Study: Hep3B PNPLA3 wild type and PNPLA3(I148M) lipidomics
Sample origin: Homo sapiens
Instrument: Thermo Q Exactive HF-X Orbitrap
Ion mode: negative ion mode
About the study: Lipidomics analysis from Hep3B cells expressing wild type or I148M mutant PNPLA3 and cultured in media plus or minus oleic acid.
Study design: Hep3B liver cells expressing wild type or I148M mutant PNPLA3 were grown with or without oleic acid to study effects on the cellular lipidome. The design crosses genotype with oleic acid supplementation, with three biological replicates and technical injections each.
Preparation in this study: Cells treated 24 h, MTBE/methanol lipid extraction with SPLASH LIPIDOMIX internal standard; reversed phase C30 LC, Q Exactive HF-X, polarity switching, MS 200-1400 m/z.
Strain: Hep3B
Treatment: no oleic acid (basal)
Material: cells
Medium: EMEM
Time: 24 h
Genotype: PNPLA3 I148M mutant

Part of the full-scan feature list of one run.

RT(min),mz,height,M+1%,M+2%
11.84,786.5299,3.1e6,45,13
11.85,790.5618,3.4e7,47,13
11.85,852.5764,8.1e6,53,-
11.87,861.5502,8.3e5,-,-
11.87,858.5496,8.2e5,55,-
11.88,1096.6999,7.2e5,65,28
11.88,582.5102,4.3e5,38,-
11.91,709.5524,3.4e6,47,12
11.92,854.5912,7.7e6,49,14
11.94,775.5500,3.9e6,-,-
11.94,801.5658,1.6e6,-,-
11.97,740.5244,1.5e7,47,12
11.97,816.5769,7.1e6,48,14
12.00,702.5085,6.3e6,41,11
12.01,764.5241,5.1e7,47,-
12.01,887.5659,6.9e6,51,16
12.01,832.5114,1.5e6,43,-
12.03,911.5662,7.8e5,51,-
12.05,766.5375,1.6e7,45,13
12.07,840.5765,1.3e6,57,-
12.10,728.5243,6.7e6,47,13
12.11,722.5138,2.3e6,46,13
12.14,757.6470,4.2e5,45,-
12.16,778.5383,3.3e6,48,15
12.17,582.5105,3.6e7,41,9
12.17,752.5242,1.7e7,46,13
12.17,650.4980,1.6e7,40,9
12.17,536.5047,3.2e6,38,6
12.17,599.5007,1.0e6,36,-
12.17,820.5115,6.2e5,51,14
12.18,748.5293,2.8e6,48,-
12.18,572.4817,1.5e6,35,30
12.20,735.5192,4.1e5,36,-
12.26,812.5453,7.4e6,49,15
12.26,761.5359,6.0e5,40,15
12.26,899.5659,5.8e5,47,27
12.27,836.5445,1.2e6,54,22
12.27,774.5293,6.7e5,49,-
12.29,813.5974,1.5e6,53,17
12.29,793.6290,7.0e5,-,-
12.30,248.9602,2.6e6,5,-
12.38,799.5501,5.1e5,60,-
12.39,842.5933,1.2e6,82,-
12.39,754.5398,9.3e5,48,18
12.40,728.5243,2.1e6,48,-
12.42,838.5974,4.4e5,56,-
12.45,775.5979,1.4e7,48,13
12.45,766.5399,5.0e6,49,13
12.45,904.6070,8.7e5,53,-
12.45,715.5749,7.0e5,50,-
12.46,878.5919,6.9e6,54,-
12.46,913.5812,1.4e6,54,18
12.46,676.5136,1.3e6,40,-
12.48,880.6066,4.7e6,50,14
12.48,846.5484,2.8e6,52,13
12.48,608.5259,2.3e6,46,11
12.48,1509.1582,4.0e5,95,58
12.49,740.5242,5.6e6,47,-
12.49,1512.1203,2.4e6,85,44
12.49,778.9729,4.6e5,116,-
12.51,778.5609,1.4e8,46,12
12.52,718.5401,3.4e6,41,12
12.54,887.5653,3.7e6,58,15
12.54,778.6282,8.1e5,-,-
12.54,784.9265,4.1e5,-,-
12.54,772.2713,4.0e5,-,-
12.55,1538.1365,4.7e6,98,52
12.56,906.6225,6.9e5,63,-
12.58,816.5525,2.2e6,47,-
12.58,804.1372,8.5e5,75,-
12.58,214.4663,5.4e5,-,-
12.58,805.9958,5.2e5,-,-
12.59,804.5765,2.9e8,49,14
12.59,1564.1523,1.1e7,91,47
12.59,745.5587,2.9e6,31,-
12.59,874.5717,7.9e5,54,-
12.59,201.1434,5.6e5,-,-
12.59,805.1650,5.2e5,167,-
12.61,872.5632,4.7e6,-,-
12.61,794.5485,7.3e5,-,-
12.61,1632.1401,5.1e5,90,45
12.61,201.1494,4.9e5,-,-
12.62,790.5398,4.2e7,50,15
12.62,804.6645,2.3e6,44,-
12.62,1550.1168,1.9e6,91,51
12.62,804.5055,1.4e6,-,-
12.62,804.6904,7.5e5,-,-
12.62,821.5680,6.0e5,29,-
12.62,1593.1777,4.3e5,-,-
12.64,934.5361,6.5e5,50,-
12.64,858.5275,5.0e5,51,-
12.64,805.1485,4.4e5,-,-
12.65,886.6103,4.9e5,50,-
12.67,804.1795,5.4e5,-,-
12.68,690.5078,2.7e6,45,10
12.68,1590.1671,2.4e6,95,53
12.68,873.5668,2.2e6,-,-
12.68,772.5972,1.0e6,53,-
12.68,811.2630,8.1e5,-,-
12.68,797.9720,8.1e5,-,-
12.68,812.2794,4.0e5,-,-
12.69,937.6115,1.9e6,57,23
12.74,838.5600,1.2e6,68,-
12.75,830.5920,5.1e7,50,15
12.75,818.5709,1.8e6,49,16
12.75,898.5804,1.1e6,52,-
12.75,770.5716,1.0e6,-,-
12.77,584.5264,4.4e5,51,-
12.78,863.5659,1.9e6,50,23
12.78,748.5291,9.3e5,-,-
12.80,784.5119,1.5e6,46,-
12.80,801.6139,1.5e6,52,12
12.81,716.5240,7.3e7,45,11
12.81,1476.0998,1.6e6,102,50
12.83,792.5784,6.9e5,53,-
12.84,1502.1157,1.5e6,91,40
12.84,754.5407,5.6e5,62,19
12.84,1460.0701,5.4e5,85,46
12.84,1096.8580,5.3e5,-,-
12.86,860.5915,5.5e5,54,-
12.86,1529.1314,4.3e5,58,-
12.89,901.5801,6.1e5,51,-
12.90,742.5398,6.3e7,46,13
12.90,810.5273,1.8e6,43,-
12.90,922.5785,4.5e5,-,-
12.90,1486.0814,4.2e5,116,52
12.93,854.5918,1.6e7,52,-
12.94,1528.1269,6.8e5,-,-
12.94,1552.1320,6.0e5,108,63
12.96,1510.0841,7.6e5,92,54
12.97,1027.8657,4.9e6,69,29
12.97,581.5265,8.2e5,40,11
12.97,1095.8530,8.2e5,60,-
12.97,1484.0697,4.2e5,112,-
13.00,1526.1161,1.4e6,99,-
13.02,749.5341,2.4e6,42,15
13.02,766.6219,2.0e6,50,-
13.02,766.6043,1.9e6,44,-
13.02,896.4967,1.2e6,41,-
13.02,1576.1306,7.3e5,73,55
13.02,1008.9024,7.3e5,-,-
13.02,766.4332,6.4e5,-,-
13.02,766.6933,4.3e5,-,-
13.03,1534.0845,8.9e6,92,50
13.03,767.4786,6.3e5,-,-
13.05,766.5396,3.2e8,49,14
13.05,772.7600,7.3e5,-,-
13.05,760.3943,7.0e5,-,-
13.06,834.5272,6.0e6,55,16
13.06,788.5448,5.1e6,42,15
13.06,1007.8990,1.2e6,-,-
13.06,596.5256,1.0e6,37,-
13.06,889.5837,7.3e5,51,-
13.06,1556.0710,6.7e5,108,-
13.06,880.5258,4.4e5,89,-
13.06,214.4621,4.0e5,-,-
13.07,775.5520,5.1e6,53,-
13.07,745.6100,1.7e6,-,-
13.07,729.6158,1.1e6,59,-
13.07,725.6419,9.8e5,51,-
13.09,1560.0989,5.6e5,92,41
13.09,902.5155,4.2e5,72,-
13.10,584.5255,6.3e5,43,-
13.12,792.5531,1.5e7,51,14
13.13,777.5560,7.5e5,-,-
13.13,860.5418,4.7e5,58,-
13.18,872.5637,7.3e5,-,-
13.22,898.5794,8.6e5,56,17
13.26,742.5399,4.4e7,47,13
13.26,810.5272,1.9e6,52,-
13.26,843.5447,4.2e5,51,16
13.28,730.5400,8.5e5,-,-
13.35,801.5738,5.5e5,-,-
13.37,889.5816,2.6e6,54,19
13.37,797.6034,8.8e5,-,-
13.37,793.6294,6.5e5,46,-
13.38,776.5478,7.1e5,-,-
13.40,1277.8095,7.3e5,77,34
13.41,774.5450,2.3e6,-,-
13.41,754.5397,1.6e6,49,-
13.48,789.6140,5.2e5,52,16
13.50,780.5561,9.8e5,46,13
13.56,792.5778,1.9e6,48,-
13.56,1124.7312,8.0e5,62,24
13.64,756.5553,1.7e6,47,15
13.65,818.5930,5.6e6,52,-
13.65,792.5568,2.8e6,49,-
13.65,844.6078,2.0e6,50,15
13.67,700.5289,7.4e5,38,11
13.68,768.5554,1.5e7,49,14
13.68,730.5398,4.8e6,45,12
13.68,836.5425,8.2e5,57,-
13.68,1176.7624,5.2e5,66,29
13.69,856.6076,4.1e6,55,16
13.73,794.5702,1.1e6,48,14
13.73,726.5452,5.2e5,52,14
13.74,882.6231,9.4e5,54,-
13.77,820.5981,8.2e5,33,10
13.83,750.5450,3.4e6,50,14
13.86,888.6245,7.8e5,54,19
13.88,780.5555,2.6e6,51,14
13.89,1150.7471,9.0e5,66,25
13.91,610.5418,5.0e6,41,10
13.91,678.5293,4.0e6,43,9
13.91,564.5359,4.0e5,37,9
14.00,790.5973,8.5e5,49,-
14.01,1235.7993,8.1e5,72,32
14.03,226.9782,4.7e5,5,-
14.05,248.9602,4.3e6,5,-
14.08,862.6086,4.4e5,54,34
14.12,794.5712,6.8e6,50,15
14.14,844.5912,4.0e5,58,-
14.18,768.5556,1.2e7,48,-
14.18,836.5426,7.5e5,50,-
14.20,1397.8517,4.0e5,75,31
14.24,704.5450,1.6e6,48,12
14.26,829.6446,2.7e6,51,16
14.26,636.5575,1.9e6,47,11
14.27,756.5549,5.5e5,47,19
14.32,803.6290,4.6e6,51,14
14.33,820.5865,4.7e6,50,15
14.33,965.6427,6.0e5,53,23
14.33,818.5704,5.9e5,57,-
14.33,908.6389,4.3e5,65,-
14.36,718.5397,2.5e6,47,10
14.36,800.6264,1.3e6,51,13
14.38,874.5789,7.2e5,58,17
14.39,806.5922,1.3e7,48,14
14.39,770.5708,7.2e6,47,16
14.39,858.6233,6.6e6,55,16
14.39,838.5583,4.2e5,47,-
14.39,926.6104,4.1e5,59,-
14.40,888.6238,1.6e6,57,18
14.42,855.6599,7.9e6,54,15
14.42,923.6473,4.7e5,53,19
14.46,880.5302,3.9e5,47,17
14.48,744.5555,4.7e7,46,12
14.48,1532.1629,4.9e5,109,61
14.49,832.6079,2.9e7,51,15
14.49,812.5429,2.2e6,51,15
14.49,852.6574,7.3e5,49,17
14.51,609.5576,1.2e6,47,11
14.52,1381.8565,1.1e6,76,39
14.54,820.5867,3.5e6,54,-
14.54,782.5710,7.4e5,49,16
14.54,776.5602,5.8e5,65,-
14.55,900.5951,1.7e6,55,-
14.58,1194.7731,1.5e6,76,31
14.64,677.5452,9.0e5,46,12
14.70,829.6447,5.2e6,52,16
14.70,813.5978,1.6e6,50,15
14.70,826.6419,1.1e6,53,15
14.72,794.5712,6.2e6,51,16
14.72,793.6294,6.3e5,-,-
14.72,798.6061,4.4e5,-,-
14.75,1355.8411,1.1e6,77,36
14.79,1032.7211,4.3e5,56,20
14.88,803.5893,4.6e5,-,-
14.94,1178.7783,3.2e6,66,28
14.94,1246.7651,4.0e5,74,29
15.02,840.6575,4.0e5,53,16
15.04,770.5711,1.6e6,49,-
15.05,843.6602,2.2e6,53,16
15.05,1482.9048,4.3e5,77,37
15.07,1381.8568,4.9e5,75,39
15.08,802.5765,9.7e5,49,-
15.13,1279.8252,1.2e6,71,30
15.14,613.5051,5.7e5,41,10
15.14,293.1759,5.4e5,20,-
15.14,467.4469,4.1e5,42,7
15.16,248.9602,1.2e7,5,1
15.16,481.4626,4.1e5,36,6
15.17,1152.7627,3.8e6,64,24
15.17,639.5208,8.5e5,44,11
15.17,384.9353,5.4e5,8,-
15.17,1220.7495,4.9e5,75,31
15.28,796.5868,7.3e5,-,-
15.30,758.5710,4.0e5,47,14
15.31,822.6025,9.1e5,53,14
15.31,728.5607,4.9e5,45,11
15.34,870.6684,1.3e6,56,16
15.37,817.6451,1.3e6,48,14
15.48,778.5762,2.1e6,53,13
15.48,1178.7782,1.2e6,72,36
15.48,990.7103,6.2e5,67,23
15.49,1263.8303,1.2e6,74,33
15.51,732.5766,2.6e6,46,11
15.51,664.5890,1.8e6,52,12
15.54,890.6398,1.3e6,56,27
15.57,706.5606,2.5e6,46,10
15.59,638.5730,2.5e6,45,11
15.65,843.6601,1.7e6,53,19
15.66,1016.7254,6.9e5,61,20
15.66,1052.6926,6.1e5,74,30
15.67,758.5918,1.2e7,50,13
15.67,680.5757,9.4e5,47,39
15.67,707.5950,7.9e5,47,13
15.69,690.6043,1.4e7,48,12
15.69,644.5984,6.4e5,53,16
15.71,854.6729,5.8e6,54,16
15.72,638.5730,3.0e6,40,10
15.72,922.6603,1.1e6,56,16
15.72,713.6204,8.7e5,56,-
15.74,706.5605,2.7e6,41,11
15.75,781.6080,7.2e5,55,16
15.76,793.6290,8.5e5,47,14
15.78,857.6757,2.5e7,54,16
15.78,925.6630,2.1e6,56,18
15.78,797.6028,1.0e6,-,-
15.78,993.6502,5.4e5,64,19
15.80,813.5978,1.8e6,55,16
15.81,798.6043,1.1e6,42,12
15.81,797.6554,8.8e5,49,17
15.81,725.6416,5.4e5,50,12
15.83,772.5865,2.5e6,49,13
15.87,1166.7781,1.1e6,77,31
15.87,846.6012,7.4e5,57,-
15.89,664.5888,9.6e6,45,11
15.89,732.5763,7.2e6,45,12
15.89,618.5825,4.8e5,46,13
15.89,654.5600,4.2e5,47,33
15.89,681.5788,4.1e5,41,16
15.89,746.5708,4.0e5,51,16
15.90,828.6575,7.0e6,52,17
15.90,782.6515,4.7e5,52,21
15.92,896.6445,1.4e6,52,20
15.98,848.6169,1.5e6,57,18
16.02,831.6603,1.2e7,52,15
16.02,899.6474,1.0e6,59,17
16.02,860.6386,9.2e5,52,-
16.02,886.6545,4.4e5,65,19
16.05,771.6366,5.0e5,47,-
16.13,834.6226,5.4e5,57,-
16.14,746.5898,3.6e6,51,12
16.14,678.6042,3.4e6,50,10
16.14,1383.8719,2.2e6,80,34
16.14,705.5764,6.1e5,45,13
16.14,637.5889,6.0e5,41,13
16.14,1451.8594,4.3e5,77,38
16.17,822.6023,4.8e6,53,18
16.17,922.6604,6.1e5,64,25
16.18,854.6729,2.2e6,56,20
16.18,1196.7886,1.3e6,76,30
16.30,746.6148,4.9e5,31,-
16.33,857.6758,1.0e7,55,21
16.33,652.5888,1.3e6,45,14
16.33,720.5764,1.3e6,45,12
16.33,925.6631,9.6e5,55,25
16.33,797.6557,4.1e5,43,-
16.39,1034.7367,4.3e5,64,26
16.47,1180.7939,6.4e6,69,27
16.47,1248.7804,9.2e5,68,26
16.51,692.6200,4.5e5,42,14
16.51,910.6599,4.0e5,51,24
16.53,842.6731,2.0e6,53,14
16.53,746.5885,1.1e6,49,16
16.53,871.6918,4.1e5,-,-
16.54,678.6044,2.6e6,45,13
16.65,756.5915,4.0e5,46,-
16.71,692.6202,2.3e7,48,13
16.71,760.6077,1.5e7,50,13
16.71,682.5915,1.7e6,46,36
16.71,646.6142,1.1e6,45,15
16.71,709.6108,1.0e6,49,12
16.71,676.6251,6.6e5,44,9
16.72,1018.7415,9.6e5,68,24
16.74,806.6018,9.7e5,65,-
16.75,845.6757,4.2e6,56,16
16.77,1011.8712,5.9e5,76,30
16.77,1079.8582,4.4e5,80,36
16.77,836.6170,4.2e5,50,17
16.78,872.6839,1.7e6,60,16
16.78,913.6634,4.5e5,50,14
16.84,882.7044,5.0e5,67,20
16.86,650.6096,8.2e5,47,10
16.86,718.5977,5.5e5,39,11
16.87,666.6046,1.2e7,45,11
16.87,734.5922,8.6e6,47,11
16.87,620.5984,6.4e5,46,9
16.89,656.5758,1.3e6,46,33
16.89,683.5944,7.3e5,45,11
16.89,780.5821,6.7e5,52,16
16.97,826.6336,4.9e5,53,16
17.01,384.9353,4.9e5,-,-
17.04,874.6336,7.6e5,64,28
17.06,924.6761,3.1e6,55,20
17.06,846.6673,6.4e5,54,47
17.07,856.6887,1.4e7,54,16
17.07,810.6821,7.7e5,58,18
17.09,746.6137,5.5e5,35,-
17.10,760.6075,1.6e7,48,14
17.12,692.6201,2.3e7,48,13
17.12,682.5913,1.7e6,45,36
17.12,646.6140,1.2e6,47,15
17.12,709.6105,1.1e6,50,13
17.12,806.5974,9.9e5,67,23
17.13,228.9054,4.1e5,-,-
17.15,885.7069,7.0e5,58,-
17.24,706.6357,7.6e5,46,12
17.24,774.6231,6.0e5,52,15
